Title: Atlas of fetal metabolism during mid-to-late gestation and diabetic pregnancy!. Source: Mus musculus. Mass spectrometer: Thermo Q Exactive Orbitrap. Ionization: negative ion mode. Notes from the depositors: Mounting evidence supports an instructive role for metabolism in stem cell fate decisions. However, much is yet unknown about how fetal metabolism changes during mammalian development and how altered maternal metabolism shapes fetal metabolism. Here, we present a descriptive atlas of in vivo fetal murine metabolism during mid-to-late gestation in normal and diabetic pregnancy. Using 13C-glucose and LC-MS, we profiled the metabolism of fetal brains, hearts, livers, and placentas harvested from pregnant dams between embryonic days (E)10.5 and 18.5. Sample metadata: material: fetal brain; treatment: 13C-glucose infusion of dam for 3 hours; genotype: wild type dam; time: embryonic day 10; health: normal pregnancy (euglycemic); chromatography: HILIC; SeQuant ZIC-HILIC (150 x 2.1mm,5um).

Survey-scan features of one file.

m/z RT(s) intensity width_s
118.9028 631 1.2e4 385
286.0029 631 9.9e3 14
348.9017 635 1.8e5 25
504.9276 635 1.1e5 25
182.9349 635 8.5e4 74
251.9610 635 6.8e4 28
271.9243 635 6.2e4 25
485.9697 635 6.2e4 25
272.9214 635 5.6e4 25
507.9381 635 2.0e4 25
426.8787 635 2.0e4 18
602.9043 635 1.9e4 14
254.9904 635 1.6e4 14
236.9106 635 1.5e4 39
197.0082 635 1.3e4 18
316.8771 635 1.1e4 43
278.8800 635 8.6e3 14
130.0213 638 1.6e5 21
111.0073 638 1.1e5 21
176.0181 638 9.2e4 21
85.0281 638 7.1e4 28
131.0246 638 6.7e4 21
442.0160 638 5.9e4 25
290.9670 638 3.6e4 18
487.9766 638 3.4e4 25
177.0216 638 3.3e4 18
282.0284 638 3.2e4 18
112.0107 638 3.2e4 25
504.9430 638 2.7e4 25
402.9938 638 2.6e4 28
86.0314 638 2.2e4 18
285.0383 638 1.8e4 14
526.9095 638 1.7e4 25
372.9699 638 1.6e4 28
158.0082 638 1.5e4 74
86.0233 638 1.3e4 164
166.9972 638 1.3e4 14
602.9174 638 1.0e4 21
128.0704 638 8.8e3 56
194.0288 642 6.1e4 28
187.0236 642 3.7e4 25
195.0324 642 1.9e4 28
184.9526 642 1.8e4 25
253.4660 642 1.1e4 18
262.0563 645 1.1e5 18
189.0394 645 6.6e4 21
234.9128 645 4.8e4 25
155.0084 645 2.6e4 21
219.0502 645 2.4e4 21
244.0455 645 1.7e4 21
294.9926 645 1.5e4 32
175.9454 645 1.3e4 74
217.0346 645 1.2e4 35
224.0192 645 8.9e3 14
252.9236 649 1.3e5 28
209.0081 649 1.2e5 18
182.9381 649 5.9e4 21
330.9009 649 4.5e4 21
136.0139 649 4.0e4 21
312.8914 649 3.0e4 32
348.9113 649 2.5e4 21
184.9888 649 2.4e4 21
270.9341 649 1.5e4 28
253.9231 649 1.2e4 28
181.0134 649 9.7e3 14
242.1026 649 9.5e3 193
356.8598 649 9.1e3 32
276.8657 649 8.9e3 42
155.0198 649 7.7e3 14
192.9185 652 5.9e4 88
196.9279 652 5.2e4 85
411.0888 652 4.4e4 64
157.0129 652 2.9e4 14
316.8874 652 1.6e4 49
173.0442 652 1.5e4 98
354.0428 652 1.2e4 14
127.0387 652 1.1e4 18
199.0966 652 9.6e3 315
338.8861 652 9.6e3 153
289.0565 652 8.0e3 31
120.0441 652 7.2e3 39
236.9207 656 2.5e4 92
154.9641 656 2.3e4 25
336.8868 656 1.7e4 50
171.0287 656 1.2e4 14
330.0387 656 1.2e4 67
260.9096 656 1.2e4 200
158.9428 660 1.2e5 98
481.9760 660 8.0e4 32
183.0032 660 7.7e4 21
139.0135 660 6.4e4 21
205.0342 660 4.0e4 24
305.0473 660 4.0e4 21
251.4691 660 3.2e4 32
182.9273 660 2.5e4 57
156.0654 660 1.6e4 395
171.0741 660 1.3e4 25
169.0852 660 8.6e3 273
503.9588 660 8.6e3 25
131.0812 663 1.6e5 25
